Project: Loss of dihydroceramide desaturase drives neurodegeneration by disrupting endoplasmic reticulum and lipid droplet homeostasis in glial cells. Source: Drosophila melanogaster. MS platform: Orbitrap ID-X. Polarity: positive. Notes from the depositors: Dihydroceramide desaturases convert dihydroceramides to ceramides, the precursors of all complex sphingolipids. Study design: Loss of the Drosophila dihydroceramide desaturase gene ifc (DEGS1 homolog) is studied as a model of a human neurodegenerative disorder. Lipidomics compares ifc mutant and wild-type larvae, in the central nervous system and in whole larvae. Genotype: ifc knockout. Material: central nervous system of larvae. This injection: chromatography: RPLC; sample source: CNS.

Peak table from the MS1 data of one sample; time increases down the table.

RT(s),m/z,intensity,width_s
7,203.081,4.1e4,6
11,203.081,4.4e4,9
13,338.342,2.8e5,2
13,660.491,6.7e4,2
13,704.517,6.4e4,2
13,792.570,4.8e4,2
15,466.817,1.3e5,1
15,509.849,7.2e4,2
15,484.828,6.5e4,1
15,495.796,5.7e4,1
15,527.859,4.4e4,2
15,410.788,4.3e4,2
15,467.801,3.9e4,2
15,274.976,1.0e5,3
15,440.863,9.0e4,2
15,616.827,8.4e4,3
15,242.917,8.0e4,2
15,262.228,7.1e4,3
15,462.845,4.4e4,2
15,638.809,4.3e4,2
15,270.920,4.1e4,6
16,396.899,2.9e5,2
16,374.917,2.7e5,2
16,572.863,2.6e5,2
16,220.935,2.1e5,2
16,418.881,2.0e5,3
16,223.192,1.8e5,9
16,379.014,1.5e5,2
16,594.845,1.5e5,2
16,588.828,1.4e5,2
16,748.827,1.3e5,2
16,434.846,1.1e5,3
16,770.809,1.0e5,2
16,210.196,1.0e5,9
16,603.793,9.1e4,3
16,610.810,9.1e4,2
16,232.929,8.4e4,3
16,531.853,7.9e4,2
16,577.816,7.6e4,2
16,757.775,7.4e4,2
16,408.855,7.2e4,3
16,511.848,7.1e4,2
16,924.791,6.4e4,2
16,427.829,6.2e4,3
16,465.904,6.0e4,3
16,946.772,5.9e4,2
16,792.791,5.6e4,2
16,471.796,5.6e4,2
16,430.837,5.6e4,3
16,423.857,4.5e4,3
16,968.754,4.4e4,2
16,573.900,4.4e4,3
16,632.792,4.4e4,2
16,597.796,4.2e4,4
16,304.888,4.2e4,4
16,198.953,4.2e4,2
16,550.881,2.8e5,2
16,390.882,2.4e5,3
16,412.864,2.0e5,2
16,566.846,1.8e5,2
16,726.845,1.5e5,2
16,528.899,1.4e5,2
16,764.792,8.1e4,2
16,282.905,7.4e4,4
16,704.863,7.2e4,2
16,786.774,6.9e4,2
16,902.809,6.0e4,3
16,408.893,5.7e4,2
16,742.810,5.3e4,2
16,273.955,4.5e4,4
16,277.927,4.3e4,3
16,779.757,4.2e4,2
16,880.827,4.0e4,2
17,255.945,2.8e5,4
17,405.847,1.9e5,3
17,810.686,8.3e4,2
17,694.780,4.5e4,3
17,339.897,4.2e4,3
17,462.967,1.2e5,4
17,448.915,5.3e4,6
17,271.917,1.3e5,3
18,273.917,1.5e5,6
18,275.913,5.7e4,6
18,295.899,4.9e4,6
18,420.920,5.2e4,6
19,490.817,1.5e5,3
19,479.849,8.8e4,4
19,481.889,6.6e4,3
19,531.853,5.1e4,3
19,206.165,5.1e4,9
19,503.850,4.8e4,5
19,508.828,4.2e4,3
19,494.812,6.6e4,3
19,480.833,5.7e4,3
20,279.254,2.5e5,5
20,293.129,8.6e4,5
21,260.212,9.1e4,6
21,295.127,5.9e4,5
22,581.811,2.3e5,2
22,203.086,8.1e4,8
22,603.793,5.5e4,6
22,236.212,2.0e5,6
22,277.239,1.2e5,6
22,234.196,8.0e4,6
22,281.270,7.1e4,5
22,212.212,4.9e4,5
23,251.223,1.5e5,10
23,287.200,1.1e5,4
23,448.291,6.5e4,17
23,252.207,6.3e4,6
23,249.207,5.5e4,6
23,216.126,5.3e4,2
23,224.176,5.2e4,10
25,460.269,6.0e4,16
26,902.809,1.8e5,14
26,594.845,1.7e5,24
26,1078.772,1.1e5,13
26,1122.736,8.4e4,12
26,786.775,6.6e4,22
26,704.863,1.9e5,22
26,946.773,1.4e5,12
26,1100.754,1.1e5,12
26,764.792,9.3e4,24
26,969.848,7.0e4,12
26,1145.812,6.0e4,12
26,1254.736,5.6e4,12
26,1299.794,4.6e4,12
26,210.134,7.8e4,13
26,616.463,4.1e4,17
27,332.331,8.5e4,20
27,616.827,7.0e4,24
27,440.863,6.5e4,50
27,304.300,5.9e4,20
27,396.899,2.8e5,52
27,770.809,1.8e5,13
27,418.881,1.5e5,52
27,771.903,9.6e4,13
27,610.810,7.0e4,26
27,742.811,6.8e4,24
27,792.791,6.6e4,13
27,968.754,6.4e4,12
27,940.757,5.7e4,20
27,1144.718,5.4e4,12
27,1298.700,5.0e4,12
27,1138.703,4.3e4,17
27,274.274,3.9e4,16
28,528.899,2.4e5,31
28,924.791,1.9e5,14
28,749.921,1.0e5,13
28,573.957,8.9e4,13
28,198.953,5.7e4,32
30,1276.718,6.5e4,11
31,397.993,1.1e5,16
31,880.827,1.1e5,21
34,947.867,1.1e5,12
34,925.885,8.1e4,12
34,1123.830,7.2e4,12
34,962.739,4.9e4,20
34,1101.848,4.5e4,12
34,1321.776,4.5e4,12
34,1320.682,3.9e4,12
34,588.828,1.2e5,26
34,222.029,7.3e4,14
34,1056.791,5.6e4,13
34,566.846,1.6e5,26
34,465.904,8.7e4,40
35,282.906,5.5e4,10
35,277.927,4.2e4,14
37,462.967,6.0e4,19
37,420.920,4.0e4,19
37,408.855,4.0e4,33
38,220.935,1.6e5,49
38,242.917,6.5e4,48
38,271.917,6.2e4,26
41,427.829,5.2e4,40
50,448.915,4.0e4,20
68,581.811,2.2e5,38
68,603.793,6.7e4,39
68,810.686,4.0e4,28
68,757.775,4.3e4,28
72,630.071,7.2e4,3
72,806.035,5.1e4,3
72,960.017,3.9e4,3
73,784.053,1.1e5,4
73,405.010,8.9e4,4
73,653.147,6.2e4,4
73,580.973,4.3e4,3
73,666.132,9.5e4,4
73,686.098,7.9e4,3
73,862.062,5.7e4,3
73,1016.044,4.9e4,3
73,584.089,4.5e4,5
74,840.080,1.6e5,4
74,629.401,4.3e4,6
74,529.385,2.0e5,4
74,385.342,1.4e5,4
75,265.196,9.3e4,4
75,315.204,7.5e4,4
75,613.159,6.0e4,4
75,634.947,5.6e4,3
75,407.287,4.3e4,4
75,437.001,9.9e4,2
75,424.306,9.4e4,4
75,458.983,8.1e4,3
75,612.965,7.9e4,2
75,260.053,7.3e4,3
75,489.115,7.1e4,4
75,364.065,5.9e4,3
75,418.990,5.7e4,2
75,306.095,5.1e4,2
75,335.074,4.1e4,3
75,428.037,2.9e5,3
75,345.238,1.4e5,4
75,283.166,5.9e4,3
75,521.067,5.5e4,2
75,447.068,5.3e4,3
75,427.095,4.4e4,2
75,324.059,4.3e4,3
75,349.054,4.3e4,3
75,225.016,4.2e4,3
75,684.256,4.1e4,4
75,261.037,4.0e4,3
75,362.086,4.0e4,3
76,424.755,1.8e5,3
76,362.759,1.5e5,3
76,352.063,9.1e4,3
76,456.793,5.7e4,3
76,239.225,4.6e4,2
76,283.019,3.0e5,4
76,768.537,2.2e5,4
76,565.325,1.8e5,3
76,349.118,1.7e5,2
76,455.348,1.2e5,3
76,406.785,1.0e5,4
76,322.212,7.4e4,3
76,804.513,7.3e4,2
76,480.965,7.0e4,4
76,228.178,5.8e4,2
76,216.063,5.4e4,4
76,579.340,4.4e4,2
76,643.416,4.0e4,4
77,496.349,8.4e4,3
77,217.129,7.8e4,2
77,230.186,6.9e4,3
77,261.156,5.2e4,2
77,460.853,4.7e4,2
77,402.978,4.7e4,2
77,276.217,2.3e5,4
77,502.824,1.8e5,2
77,585.374,1.2e5,5
77,424.960,1.2e5,2
77,524.806,1.2e5,2
77,370.052,1.1e5,3
77,622.783,9.5e4,2
77,340.894,9.5e4,4
77,482.835,9.3e4,2
77,239.106,7.9e4,4
77,238.045,7.1e4,4
77,544.918,6.8e4,2
77,605.023,6.5e4,3
77,256.850,5.8e4,2
77,450.018,5.0e4,4
77,527.158,4.8e4,4
77,580.812,4.3e4,2
77,202.174,4.3e4,2
77,602.793,4.2e4,2
77,604.747,3.9e4,2
77,404.848,2.7e5,3
77,305.001,2.6e5,4
77,362.876,1.7e5,4
77,426.830,1.0e5,3
77,216.985,6.2e4,4
77,392.034,5.2e4,3
77,546.788,4.8e4,2
77,582.765,4.6e4,2
77,504.817,4.5e4,2
77,662.706,4.2e4,2
78,484.788,9.7e4,3
78,330.073,2.7e5,5
78,462.806,8.8e4,3
78,244.896,5.9e4,3
78,754.707,4.9e4,2
78,485.064,2.5e5,3
78,598.661,2.4e5,2
78,538.705,2.0e5,3
78,352.055,1.8e5,4
78,374.037,1.7e5,4
78,654.622,1.1e5,2
78,765.579,1.0e5,2
78,767.576,1.0e5,2
78,576.679,9.9e4,2
78,542.699,9.9e4,3
78,266.878,9.6e4,4
78,384.858,9.4e4,3
78,769.573,9.1e4,2
78,694.546,8.2e4,2
78,840.448,7.7e4,2
78,442.816,7.7e4,3
78,868.421,7.7e4,2
78,543.023,7.4e4,3
78,904.445,7.3e4,2
78,982.341,7.1e4,2
78,660.661,6.4e4,2
78,906.443,6.4e4,2
78,542.747,6.2e4,3
78,602.703,6.1e4,3
78,680.922,6.1e4,2
78,810.510,6.0e4,2
78,984.339,5.8e4,2
78,658.664,5.4e4,2
78,718.620,5.3e4,2
78,750.713,5.2e4,2
78,600.705,5.2e4,3
78,712.581,5.1e4,2
78,902.449,5.1e4,1
78,948.409,5.1e4,2
78,928.425,4.9e4,2
78,520.765,4.6e4,2
78,950.407,4.6e4,2
78,966.445,4.2e4,2
78,542.975,4.1e4,2
79,632.593,2.9e5,2
79,488.655,2.9e5,2
79,306.871,2.9e5,4
79,482.744,2.8e5,3
79,372.738,2.8e5,2
79,630.596,2.7e5,2
79,690.552,2.3e5,2
79,576.631,2.2e5,2
79,492.649,2.2e5,2
79,400.806,2.2e5,3
79,374.735,2.1e5,2
79,434.691,2.0e5,2
79,634.590,2.0e5,2
79,548.611,2.0e5,2
79,316.776,1.9e5,2
79,518.673,1.9e5,2
79,656.619,1.8e5,2
79,258.818,1.8e5,2
79,428.699,1.8e5,2
79,312.782,1.7e5,2
79,692.549,1.7e5,2
79,606.569,1.7e5,2
79,688.554,1.6e5,2
79,546.614,1.6e5,2
79,748.510,1.5e5,2
79,600.658,1.5e5,2
79,538.981,1.4e5,2
79,241.155,1.4e5,4
79,658.617,1.4e5,3
79,460.714,1.4e5,2
79,782.442,1.4e5,2
79,842.445,1.3e5,2
79,780.445,1.2e5,2
79,714.578,1.2e5,2
79,844.442,1.2e5,2
79,402.803,1.2e5,3
79,866.424,1.1e5,2
79,628.599,1.1e5,2
79,772.533,1.1e5,2
79,484.741,1.1e5,2
79,460.762,1.1e5,3
79,604.572,1.1e5,2
79,458.765,1.0e5,3
79,333.965,1.0e5,3
79,846.439,1.0e5,2
79,344.844,1.0e5,3
79,864.427,1.0e5,2
79,486.658,1.0e5,2
79,746.513,9.7e4,2
79,320.865,9.4e4,3
79,777.487,8.6e4,2
79,774.530,8.5e4,2
79,600.981,8.5e4,2
79,770.536,8.1e4,2
79,656.895,8.0e4,2
79,610.563,7.6e4,2
79,494.646,7.3e4,2
79,436.688,7.3e4,2
79,402.756,7.2e4,2
79,518.720,7.1e4,2
79,779.484,7.0e4,2
79,775.490,6.6e4,2
79,660.613,6.4e4,2
79,924.383,6.4e4,2
79,481.023,6.4e4,3
79,318.227,6.3e4,4
79,224.906,6.3e4,4
79,622.963,6.2e4,2
79,926.380,6.2e4,2
79,318.773,6.0e4,2
79,786.436,5.9e4,2
79,578.628,5.9e4,2
79,922.386,5.5e4,2
79,578.676,5.4e4,2
79,686.557,5.3e4,2
79,238.967,5.1e4,4
79,224.886,2.9e5,3
79,390.799,2.9e5,3
79,220.935,2.6e5,5
